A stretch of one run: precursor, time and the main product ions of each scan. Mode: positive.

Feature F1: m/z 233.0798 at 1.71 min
84.9646 -> 14
100.0755 -> 6
100.9705 -> 4
105.0322 -> 12
116.9608 -> 4
125.9881 -> 19
133.8290 -> 2
134.0961 -> 4
135.1159 -> 3
144.0010 -> 16
145.0137 -> 4
147.0004 -> 6
147.0690 -> 2
151.0094 -> 7
151.9749 -> 5
156.9659 -> 2
159.9747 -> 5
162.0076 -> 5
162.9682 -> 11
163.0319 -> 8
165.0574 -> 5
180.9766 -> 4
181.0040 -> 2
183.0129 -> 5
186.0462 -> 4
192.9973 -> 11
193.0287 -> 3
193.1003 -> 5
197.0091 -> 4
213.0370 -> 6
214.1402 -> 3
219.9602 -> 4
226.9653 -> 5
233.0821 -> 100

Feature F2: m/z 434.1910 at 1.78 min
102.1094 -> 6
107.9994 -> 9
116.9619 -> 5
123.0990 -> 8
125.0342 -> 6
127.0865 -> 7
150.1036 -> 7
153.1026 -> 8
169.0985 -> 19
170.9402 -> 4
192.8889 -> 12
199.9399 -> 11
200.0862 -> 10
201.0677 -> 15
210.8694 -> 8
212.0233 -> 7
215.9664 -> 7
220.9630 -> 3
235.0596 -> 5
249.0685 -> 6
255.1820 -> 5
266.1049 -> 9
283.1179 -> 7
291.1826 -> 5
296.8895 -> 5
306.1393 -> 6
331.2216 -> 13
337.1181 -> 9
337.9375 -> 8
365.1436 -> 9
376.1664 -> 5
416.1732 -> 6
417.1611 -> 7
423.0465 -> 9
434.1873 -> 100

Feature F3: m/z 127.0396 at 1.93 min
84.9592 -> 100
87.0407 -> 10
102.9696 -> 14
120.9773 -> 5
127.0366 -> 55

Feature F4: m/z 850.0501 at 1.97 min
162.9650 -> 6
167.9449 -> 6
189.9485 -> 7
197.0851 -> 8
204.0858 -> 7
207.9270 -> 16
212.9115 -> 6
223.9351 -> 8
226.9038 -> 7
234.9641 -> 20
235.9719 -> 6
245.9351 -> 6
248.9164 -> 8
256.9713 -> 6
285.9644 -> 8
295.9442 -> 7
297.9363 -> 8
328.7762 -> 7
328.9746 -> 7
348.9746 -> 8
368.9886 -> 6
378.7907 -> 6
442.0274 -> 13
451.9532 -> 6
486.7498 -> 8
515.2527 -> 7
599.4146 -> 7
614.9677 -> 6
621.7854 -> 7
644.7600 -> 6
676.0015 -> 9
690.9094 -> 7
694.9734 -> 7
807.9992 -> 100
808.9930 -> 15
809.9970 -> 8

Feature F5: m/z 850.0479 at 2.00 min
125.9914 -> 8
160.9633 -> 8
162.9636 -> 11
164.9578 -> 8
210.0347 -> 11
212.9203 -> 10
228.9263 -> 8
233.0793 -> 18
238.9989 -> 12
245.9381 -> 10
248.9159 -> 14
250.8743 -> 11
320.9362 -> 8
326.9171 -> 11
338.1166 -> 10
389.7416 -> 12
432.9235 -> 9
438.8463 -> 11
441.8666 -> 10
472.0141 -> 8
477.8841 -> 9
523.9481 -> 18
526.8661 -> 12
543.9611 -> 11
573.9529 -> 8
583.2766 -> 9
593.3666 -> 12
615.1208 -> 10
629.7551 -> 11
637.2561 -> 13
649.8701 -> 10
665.4060 -> 10
675.9730 -> 31
730.4820 -> 12
808.0096 -> 100
809.0040 -> 19

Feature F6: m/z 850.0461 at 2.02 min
111.9764 -> 4
149.9499 -> 9
205.9642 -> 4
209.9469 -> 4
212.9146 -> 6
227.9321 -> 12
228.9184 -> 6
243.9402 -> 4
245.9376 -> 14
246.9215 -> 9
263.9420 -> 4
291.9428 -> 5
299.9269 -> 7
675.2740 -> 6
675.9876 -> 4
808.0001 -> 100
809.0045 -> 16

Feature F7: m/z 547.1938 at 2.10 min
144.9557 -> 9
171.0655 -> 7
212.9763 -> 5
214.0544 -> 15
233.0817 -> 19
233.9922 -> 8
234.0917 -> 10
261.1037 -> 5
267.3066 -> 9
268.8655 -> 11
269.8868 -> 5
288.1290 -> 9
298.8408 -> 9
326.9669 -> 8
329.9191 -> 13
331.0575 -> 5
335.3852 -> 7
336.7921 -> 6
337.1063 -> 100
338.1092 -> 30
341.9593 -> 12
365.1655 -> 7
379.1764 -> 7
393.4352 -> 6
395.9806 -> 6
415.4597 -> 11
416.3382 -> 4
433.3949 -> 7
472.9097 -> 5
476.9905 -> 5
485.2226 -> 7
528.6232 -> 11

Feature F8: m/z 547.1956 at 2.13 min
131.0069 -> 6
156.9520 -> 7
174.8983 -> 7
195.0085 -> 8
222.8865 -> 7
230.9864 -> 6
233.0654 -> 6
234.0824 -> 7
268.9474 -> 5
285.8897 -> 5
317.1798 -> 7
318.1907 -> 7
325.0583 -> 7
337.1067 -> 100
338.1157 -> 11
339.1052 -> 7
360.9840 -> 5
362.8877 -> 5
374.8539 -> 6
382.8938 -> 5
390.0857 -> 5
405.0211 -> 9
406.9168 -> 8
409.0974 -> 6
430.8768 -> 7
451.4760 -> 8
484.8582 -> 4
487.9466 -> 5
501.0188 -> 10
517.0814 -> 5
528.2522 -> 9
533.3232 -> 5
544.9332 -> 5

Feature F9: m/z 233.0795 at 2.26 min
84.9600 -> 31
85.0864 -> 9
86.9622 -> 4
100.9679 -> 5
114.9976 -> 7
125.9860 -> 12
135.9467 -> 5
138.9899 -> 6
142.0071 -> 4
143.9944 -> 7
144.9563 -> 7
145.0170 -> 14
146.9940 -> 14
150.0682 -> 8
157.9871 -> 9
162.9677 -> 17
163.0275 -> 17
164.9759 -> 5
171.0356 -> 4
176.1441 -> 6
177.9865 -> 8
179.0300 -> 3
181.0361 -> 8
182.9674 -> 6
186.1519 -> 3
190.9819 -> 5
192.9442 -> 8
193.0073 -> 15
197.0146 -> 7
197.0392 -> 9
199.0553 -> 7
208.9680 -> 5
211.0103 -> 9
216.1146 -> 6
233.0809 -> 100

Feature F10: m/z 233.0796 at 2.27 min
84.9589 -> 38
93.0755 -> 3
98.9726 -> 3
102.9712 -> 4
105.0324 -> 3
113.9623 -> 4
120.9829 -> 3
125.9881 -> 13
127.0954 -> 5
127.9812 -> 4
131.0003 -> 4
140.9492 -> 6
141.8678 -> 4
141.9597 -> 4
141.9829 -> 4
143.9965 -> 18
144.9591 -> 7
146.9974 -> 3
161.9838 -> 3
162.0095 -> 17
162.9698 -> 9
163.0263 -> 4
163.0783 -> 3
163.8846 -> 4
165.0148 -> 5
174.9975 -> 4
175.0281 -> 3
178.9608 -> 4
190.9577 -> 5
193.0043 -> 8
209.9691 -> 3
211.0159 -> 3
213.9024 -> 4
214.1484 -> 4
217.0470 -> 3
233.0806 -> 100

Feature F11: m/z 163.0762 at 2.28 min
84.9596 -> 100
91.0553 -> 4
102.9748 -> 11
105.0323 -> 59
106.0353 -> 8
108.9574 -> 8
115.9647 -> 8
120.0278 -> 10
125.9845 -> 8
128.9006 -> 4
128.9893 -> 6
135.0133 -> 7
139.9804 -> 7
145.0138 -> 8
163.0773 -> 60

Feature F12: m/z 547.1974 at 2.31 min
130.9375 -> 9
196.9187 -> 8
251.9889 -> 12
272.8346 -> 7
285.0736 -> 6
286.9066 -> 9
294.9655 -> 6
326.9813 -> 5
336.9352 -> 7
337.0364 -> 10
337.1038 -> 100
338.1137 -> 31
339.1400 -> 6
356.7704 -> 15
365.0356 -> 12
371.0439 -> 6
389.0540 -> 11
395.9247 -> 8
403.2173 -> 10
416.4679 -> 13
426.9413 -> 7
472.0695 -> 5
493.7701 -> 6
493.9004 -> 4
525.1765 -> 8
536.9943 -> 8

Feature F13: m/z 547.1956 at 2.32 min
130.9996 -> 7
163.0615 -> 9
220.9675 -> 8
228.8608 -> 7
233.0760 -> 16
253.1711 -> 10
272.8941 -> 8
306.9090 -> 11
323.0793 -> 6
332.0877 -> 8
337.0638 -> 16
337.1082 -> 100
338.1063 -> 15
346.3698 -> 5
346.8080 -> 6
369.0001 -> 7
386.4207 -> 11
397.9858 -> 8
417.9816 -> 13
431.9847 -> 9
436.9497 -> 9
437.0800 -> 8
449.0287 -> 6
496.8350 -> 5
519.2159 -> 6
521.0963 -> 7

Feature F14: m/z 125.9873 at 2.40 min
80.9916 -> 6
84.9596 -> 100
102.9698 -> 11
105.0715 -> 6
106.0170 -> 11
109.0275 -> 6
110.9821 -> 10
116.0291 -> 11
124.0363 -> 13
125.9839 -> 12

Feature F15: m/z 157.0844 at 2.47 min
85.0265 -> 7
102.9567 -> 4
111.0100 -> 6
111.0813 -> 6
112.0812 -> 7
114.9584 -> 5
116.9775 -> 4
119.0178 -> 6
128.9522 -> 6
133.0140 -> 5
139.0062 -> 4
139.0741 -> 7
141.0439 -> 6
157.0839 -> 100

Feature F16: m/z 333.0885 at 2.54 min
87.0442 -> 7
105.0344 -> 9
126.0121 -> 21
149.0601 -> 100
150.0661 -> 8
315.0809 -> 8
333.0893 -> 16

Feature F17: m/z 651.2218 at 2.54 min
106.0468 -> 5
127.0411 -> 5
138.0540 -> 13
165.0712 -> 4
168.0665 -> 17
172.1193 -> 4
204.0868 -> 16
232.9570 -> 5
254.1600 -> 4
331.2161 -> 4
337.1052 -> 100
337.2826 -> 5
338.1118 -> 18
365.1383 -> 4
366.1369 -> 6
391.0594 -> 4
500.9331 -> 4
547.6620 -> 4
617.4945 -> 4

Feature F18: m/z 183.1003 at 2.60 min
79.0578 -> 8
94.8853 -> 6
97.9689 -> 30
109.1059 -> 10
113.9678 -> 21
117.9792 -> 7
123.0898 -> 9
125.0542 -> 7
127.0484 -> 15
128.0370 -> 9
131.9759 -> 7
136.0768 -> 7
137.0602 -> 12
140.0559 -> 5
141.9545 -> 32
143.9990 -> 9
159.9713 -> 27
160.1257 -> 4
161.0973 -> 8
167.1085 -> 5
170.0188 -> 4
177.9843 -> 6
183.1006 -> 100

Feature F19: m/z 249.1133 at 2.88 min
115.0539 -> 11
116.0636 -> 8
117.0693 -> 9
127.0520 -> 6
128.0618 -> 24
129.0699 -> 26
131.0868 -> 12
133.0659 -> 7
141.0704 -> 20
142.0768 -> 6
144.0567 -> 10
145.0654 -> 5
146.0714 -> 7
155.0622 -> 8
157.0657 -> 12
159.0808 -> 18
160.0557 -> 6
161.0614 -> 7
161.0984 -> 7
170.0747 -> 13
171.0812 -> 4
173.0600 -> 7
174.0666 -> 7
175.0751 -> 8
176.0490 -> 5
186.0680 -> 5
187.0762 -> 30
189.0935 -> 7
201.0530 -> 6
203.0680 -> 7
204.0772 -> 15
205.0833 -> 8
219.0639 -> 5
221.0839 -> 4
231.1053 -> 5
249.1152 -> 100

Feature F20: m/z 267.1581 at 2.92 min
81.0339 -> 1
83.0512 -> 2
86.0962 -> 1
100.0868 -> 2
107.0401 -> 1
109.0965 -> 2
110.0823 -> 2
113.0771 -> 1
117.0680 -> 2
123.0920 -> 1
127.0758 -> 2
130.0782 -> 1
131.0716 -> 1
135.0435 -> 1
138.9790 -> 1
149.0666 -> 2
152.1351 -> 1
159.0272 -> 1
167.0729 -> 1
167.1594 -> 2
169.0174 -> 1
171.0467 -> 1
175.0666 -> 1
176.1487 -> 1
187.0770 -> 2
196.7903 -> 1
206.0769 -> 1
209.9989 -> 2
221.0066 -> 1
222.1227 -> 1
249.1113 -> 3
249.1458 -> 4
251.1490 -> 2
265.1059 -> 1
265.1385 -> 3
267.1584 -> 100

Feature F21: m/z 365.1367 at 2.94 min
86.0998 -> 6
93.0689 -> 5
99.0489 -> 4
107.0873 -> 6
114.0908 -> 3
122.0222 -> 4
123.0464 -> 5
129.0577 -> 5
136.0501 -> 7
137.0467 -> 3
137.0603 -> 3
142.0646 -> 4
147.0929 -> 3
153.1380 -> 5
160.9904 -> 4
165.0559 -> 5
172.0738 -> 6
172.1122 -> 5
195.1003 -> 4
199.0684 -> 4
208.0726 -> 4
218.1314 -> 5
223.9745 -> 4
236.1466 -> 10
243.1020 -> 8
243.1407 -> 4
252.2072 -> 3
271.1719 -> 5
284.1543 -> 3
292.6923 -> 6
307.0412 -> 6
325.0925 -> 5
326.1558 -> 4
363.1735 -> 7
363.2429 -> 8
365.1389 -> 100

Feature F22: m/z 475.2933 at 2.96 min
120.0819 -> 25
121.0878 -> 4
122.0970 -> 5
126.0154 -> 4
132.1089 -> 6
219.1515 -> 12
229.1571 -> 100
230.1566 -> 14
267.1591 -> 4
346.1549 -> 4
472.2600 -> 7
472.7646 -> 6

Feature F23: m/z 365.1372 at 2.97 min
86.0946 -> 4
114.0584 -> 5
116.1091 -> 5
121.0966 -> 4
126.0113 -> 4
132.0847 -> 4
138.1144 -> 4
149.0229 -> 5
165.0634 -> 4
167.8891 -> 4
170.1184 -> 4
171.0322 -> 5
216.0319 -> 4
221.1574 -> 4
236.1395 -> 5
238.0580 -> 5
241.1355 -> 5
245.0682 -> 9
246.0507 -> 5
248.1226 -> 5
250.0725 -> 4
250.1580 -> 5
257.1377 -> 5
263.0834 -> 9
282.0842 -> 5
282.2014 -> 5
283.0861 -> 4
286.9896 -> 4
292.7433 -> 4
299.0103 -> 7
319.1190 -> 4
321.0727 -> 4
327.1703 -> 5
331.1096 -> 5
346.1549 -> 4
365.1366 -> 100

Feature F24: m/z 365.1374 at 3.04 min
95.0494 -> 4
122.0666 -> 4
129.0275 -> 4
141.0211 -> 4
144.0803 -> 6
148.1159 -> 7
150.0530 -> 4
153.0405 -> 4
155.0885 -> 4
162.0576 -> 5
163.0125 -> 4
165.0842 -> 6
177.1306 -> 4
189.0457 -> 4
191.1065 -> 5
197.0084 -> 4
204.0804 -> 4
207.0496 -> 4
207.1879 -> 4
209.0090 -> 4
210.0718 -> 5
219.0441 -> 4
226.0751 -> 4
232.9898 -> 4
243.1032 -> 4
250.1050 -> 4
255.0961 -> 4
274.0805 -> 4
276.0942 -> 4
284.0841 -> 4
294.1875 -> 4
308.2210 -> 4
347.1398 -> 4
363.1711 -> 5
363.2684 -> 8
365.1396 -> 100

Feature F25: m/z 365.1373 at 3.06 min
82.0638 -> 5
105.0348 -> 4
108.0460 -> 4
117.0701 -> 4
126.0218 -> 3
133.0863 -> 3
135.0883 -> 3
137.0489 -> 6
137.0643 -> 6
148.0505 -> 6
149.0295 -> 5
151.1248 -> 3
161.0206 -> 4
164.0831 -> 4
164.1075 -> 3
181.0882 -> 4
184.9576 -> 4
207.1876 -> 5
215.0620 -> 4
222.1037 -> 4
222.1455 -> 4
236.1606 -> 4
249.1108 -> 3
251.1283 -> 4
267.0794 -> 3
267.2061 -> 5
274.1280 -> 4
282.9048 -> 4
291.1608 -> 7
293.0699 -> 3
311.1839 -> 4
317.0462 -> 3
331.2272 -> 4
342.1068 -> 4
363.1713 -> 11
365.1382 -> 100

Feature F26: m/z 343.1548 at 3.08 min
77.0398 -> 6
82.0722 -> 5
86.0956 -> 12
93.0681 -> 6
95.0460 -> 6
96.0496 -> 5
105.0338 -> 100
106.0359 -> 9
110.9530 -> 5
132.1022 -> 41
132.9722 -> 5
137.0606 -> 5
149.0610 -> 19
150.9844 -> 7
160.1233 -> 7
163.0762 -> 60
173.1244 -> 7
178.9986 -> 6
181.1159 -> 5
183.0839 -> 5
194.9749 -> 8
197.0156 -> 9
199.0829 -> 6
209.2032 -> 7
210.1285 -> 5
229.1032 -> 7
230.0828 -> 4
232.1630 -> 6
239.0477 -> 4
265.0165 -> 9
279.0671 -> 6
281.0307 -> 6
283.0252 -> 16
284.0374 -> 7
287.2250 -> 4
341.2418 -> 9

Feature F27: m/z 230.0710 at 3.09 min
77.0381 -> 9
105.0337 -> 100
106.0372 -> 15
117.0016 -> 5
145.0188 -> 7
149.0605 -> 24
150.0636 -> 26
160.9916 -> 17
163.0290 -> 10
179.0028 -> 17
181.0387 -> 5
197.0129 -> 20
207.0550 -> 14
215.0231 -> 25
225.0675 -> 4
230.0709 -> 36

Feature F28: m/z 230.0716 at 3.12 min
77.0379 -> 4
105.0337 -> 100
106.0378 -> 21
117.0012 -> 9
143.9980 -> 6
145.0167 -> 5
149.0622 -> 32
150.0658 -> 26
151.0666 -> 10
160.9911 -> 28
161.9961 -> 7
163.0291 -> 7
179.0034 -> 28
197.0133 -> 33
207.0536 -> 14
215.0253 -> 18
225.0666 -> 5
230.0713 -> 40

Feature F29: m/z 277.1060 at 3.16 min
84.0823 -> 18
93.0692 -> 9
105.0331 -> 11
108.0410 -> 16
119.9733 -> 9
124.0789 -> 9
131.0650 -> 7
137.0445 -> 8
137.0638 -> 8
137.0810 -> 9
145.0584 -> 8
156.1417 -> 9
157.0236 -> 8
167.0712 -> 9
171.1151 -> 11
173.0276 -> 8
173.0702 -> 7
175.0210 -> 17
188.1405 -> 8
203.0631 -> 8
203.0893 -> 9
212.0919 -> 10
214.0825 -> 8
223.1611 -> 7
230.0697 -> 8
232.1290 -> 9
239.0424 -> 10
241.1301 -> 8
250.9675 -> 8
258.0916 -> 10
258.1721 -> 9
260.1431 -> 9
260.2028 -> 12
263.0570 -> 7
275.1751 -> 10
277.1059 -> 100

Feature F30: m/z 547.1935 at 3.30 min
89.0596 -> 14
102.0692 -> 5
120.0797 -> 4
133.0880 -> 18
144.0743 -> 9
147.1102 -> 4
152.0585 -> 4
155.0869 -> 7
166.0936 -> 6
169.0505 -> 7
179.0510 -> 4
207.1053 -> 4
217.0437 -> 6
228.9062 -> 4
232.1299 -> 9
233.0774 -> 11
235.0877 -> 4
239.0577 -> 4
273.1158 -> 4
307.6813 -> 4
337.1089 -> 100
338.1100 -> 20
353.2643 -> 7
355.2655 -> 5
378.8617 -> 5
395.4797 -> 5
482.2666 -> 4
523.9769 -> 4
527.3226 -> 4
544.5194 -> 5
544.7975 -> 4

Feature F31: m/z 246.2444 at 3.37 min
77.0372 -> 9
79.0553 -> 7
84.9594 -> 7
85.0037 -> 7
85.0278 -> 11
88.0736 -> 11
99.0430 -> 7
101.0480 -> 8
105.0698 -> 6
106.0848 -> 11
111.0964 -> 7
113.0971 -> 4
124.0846 -> 4
132.9634 -> 6
139.0762 -> 5
144.0887 -> 10
159.0812 -> 7
160.9926 -> 5
162.1201 -> 8
167.0541 -> 8
167.1065 -> 8
181.1337 -> 5
183.1236 -> 7
186.9575 -> 6
200.0154 -> 7
202.0645 -> 6
213.1424 -> 9
229.0843 -> 6
236.1526 -> 9
238.7465 -> 5
246.2453 -> 100

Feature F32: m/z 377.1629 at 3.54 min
105.0340 -> 9
160.9913 -> 20
179.0024 -> 16
197.0122 -> 16
197.0836 -> 9
206.0901 -> 7
215.0239 -> 13
258.1026 -> 100
259.1043 -> 6
295.0851 -> 7

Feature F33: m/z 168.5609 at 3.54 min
77.9907 -> 7
95.0445 -> 5
97.0118 -> 4
105.0058 -> 5
105.0333 -> 100
111.0441 -> 5
112.9883 -> 17
115.0046 -> 4
131.0033 -> 8
133.0189 -> 9
139.0396 -> 7
146.9736 -> 5
149.0155 -> 8
151.0277 -> 6
155.0388 -> 10
157.0534 -> 22
160.9532 -> 5
166.0634 -> 19

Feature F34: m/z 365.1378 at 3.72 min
84.0779 -> 3
101.0354 -> 5
107.0853 -> 8
113.0947 -> 3
132.0124 -> 10
135.0103 -> 4
142.0942 -> 4
160.9862 -> 5
169.0827 -> 4
191.0305 -> 4
203.0961 -> 4
209.0886 -> 4
214.1063 -> 4
216.0239 -> 4
221.1255 -> 4
223.0275 -> 3
230.9743 -> 3
237.1082 -> 3
239.0450 -> 4
243.1022 -> 7
243.1634 -> 4
247.0714 -> 3
248.0908 -> 4
256.2159 -> 3
257.1704 -> 3
261.1359 -> 5
266.1490 -> 3
272.1890 -> 3
301.2094 -> 3
307.1143 -> 4
308.1587 -> 4
320.1956 -> 4
322.1000 -> 4
337.2371 -> 4
356.2053 -> 5
365.1401 -> 100

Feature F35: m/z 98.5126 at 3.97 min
76.0176 -> 11
87.0048 -> 100
88.0047 -> 8
89.0495 -> 9
89.9364 -> 6
91.0199 -> 10
91.9494 -> 8
96.0093 -> 50
97.0103 -> 28

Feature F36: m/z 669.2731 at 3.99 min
116.0351 -> 10
117.0745 -> 13
121.0665 -> 8
124.9699 -> 7
141.0692 -> 12
143.0859 -> 16
154.0769 -> 9
157.0848 -> 11
160.9921 -> 9
169.1033 -> 26
176.1066 -> 7
179.0837 -> 10
181.1071 -> 15
183.1146 -> 13
184.0714 -> 7
209.1289 -> 10
227.1476 -> 19
261.1000 -> 12
280.0779 -> 7
309.1543 -> 12
335.1129 -> 7
351.1820 -> 9
391.1331 -> 8
409.1558 -> 11
420.0005 -> 9
429.1870 -> 16
447.1463 -> 7
481.1127 -> 9
489.2050 -> 8
550.6924 -> 8
573.2794 -> 8
596.6173 -> 8
609.2485 -> 15
627.5133 -> 8
667.2531 -> 10
669.2757 -> 100

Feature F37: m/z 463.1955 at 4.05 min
81.0716 -> 3
83.0856 -> 4
84.9587 -> 3
105.0698 -> 3
112.0830 -> 3
130.0524 -> 3
135.1044 -> 3
139.1264 -> 3
171.0143 -> 5
171.1220 -> 3
179.0008 -> 3
191.0930 -> 4
197.1055 -> 3
205.0008 -> 4
209.0075 -> 3
213.0203 -> 3
231.1159 -> 5
233.0839 -> 3
245.0755 -> 3
246.1896 -> 3
261.1046 -> 3
264.0773 -> 3
269.1422 -> 5
280.2231 -> 3
280.2643 -> 6
308.0321 -> 3
339.2579 -> 3
360.1115 -> 4
393.2368 -> 3
411.1064 -> 3
411.2863 -> 4
433.1919 -> 3
442.3301 -> 5
444.3410 -> 6
453.1090 -> 3
463.1932 -> 100

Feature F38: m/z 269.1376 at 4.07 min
95.0864 -> 14
97.0831 -> 15
113.0963 -> 17
120.0907 -> 13
125.9935 -> 13
128.9506 -> 12
129.0706 -> 12
133.1053 -> 15
135.1159 -> 13
153.0866 -> 16
161.1153 -> 13
161.9713 -> 13
171.1003 -> 17
172.9737 -> 15
175.1493 -> 13
177.1261 -> 9
180.0948 -> 16
183.0138 -> 10
195.0642 -> 7
203.0009 -> 11
220.1391 -> 14
233.1967 -> 9
237.0650 -> 14
237.1872 -> 14
249.1897 -> 12
255.1325 -> 12
267.1546 -> 5
269.1406 -> 100

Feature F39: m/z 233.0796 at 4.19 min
86.0575 -> 5
86.0956 -> 8
92.0559 -> 7
95.0496 -> 3
98.0183 -> 7
105.0241 -> 8
111.0210 -> 8
125.9643 -> 7
131.0886 -> 7
132.0797 -> 10
144.9767 -> 8
146.9991 -> 5
150.9789 -> 8
165.0091 -> 8
179.0055 -> 6
191.1124 -> 5
193.0832 -> 7
195.0337 -> 8
197.0204 -> 5
200.1015 -> 8
204.0287 -> 8
206.1912 -> 5
215.0955 -> 8
233.0788 -> 100

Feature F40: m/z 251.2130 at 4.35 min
84.0476 -> 6
84.9601 -> 5
105.0698 -> 6
108.0680 -> 6
109.1003 -> 4
114.0895 -> 11
122.0965 -> 6
134.0967 -> 6
135.1056 -> 7
136.0099 -> 9
136.0756 -> 5
138.1275 -> 16
141.0721 -> 5
144.9589 -> 5
147.1234 -> 5
149.1321 -> 5
163.0405 -> 9
181.0506 -> 5
191.0742 -> 5
192.1391 -> 6
192.1797 -> 16
193.0384 -> 5
193.1814 -> 4
194.0928 -> 5
204.0578 -> 5
207.1731 -> 6
210.0802 -> 5
251.2159 -> 100

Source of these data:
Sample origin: Homo sapiens
Mass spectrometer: maXis
Recent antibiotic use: <1 month
Extract: ethanol extraction
Material: stool
Clinical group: rotavirus vaccine non-responder
Data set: CMI - UVA Fecal Metabolomics 10.11.2018
MassIVE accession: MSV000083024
